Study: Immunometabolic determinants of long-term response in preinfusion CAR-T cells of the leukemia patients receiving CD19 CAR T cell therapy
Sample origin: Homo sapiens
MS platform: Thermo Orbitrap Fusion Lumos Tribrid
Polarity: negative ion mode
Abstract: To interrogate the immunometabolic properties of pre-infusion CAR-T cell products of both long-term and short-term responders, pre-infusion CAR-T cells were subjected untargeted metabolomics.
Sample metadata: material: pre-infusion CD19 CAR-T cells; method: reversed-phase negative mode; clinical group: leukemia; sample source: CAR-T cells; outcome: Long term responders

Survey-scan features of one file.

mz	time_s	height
202.1056	422	1.1e5
276.9920	423	2.9e5
190.9942	423	1.2e5
191.0137	423	5.6e4
202.0578	423	2.8e5
202.4752	423	1.4e5
808.2847	423	5.4e4
223.0002	425	3.3e5
185.0034	426	1.1e5
168.9904	426	5.4e4
174.9992	426	1.5e5
179.0716	426	8.6e4
251.1270	427	5.8e4
171.0077	427	4.9e4
315.0275	427	8.8e4
255.0702	429	5.3e4
233.0046	430	1.1e5
239.0134	430	5.0e4
324.0173	430	4.8e4
198.9840	431	1.1e5
274.9765	431	4.7e4
197.0217	431	1.7e5
234.9838	431	7.8e4
808.2853	431	6.0e4
238.9951	432	3.0e5
260.9975	433	2.8e5
287.2231	433	1.1e5
255.0264	433	9.0e4
220.9846	433	3.4e5
337.0300	433	2.3e5
255.0066	433	2.2e5
321.0175	433	2.1e5
186.9993	433	2.0e5
305.0234	433	1.9e5
194.9890	433	1.8e5
202.0517	433	1.8e5
265.0106	433	1.5e5
202.1089	433	1.3e5
335.0340	433	8.3e4
287.0328	433	8.1e4
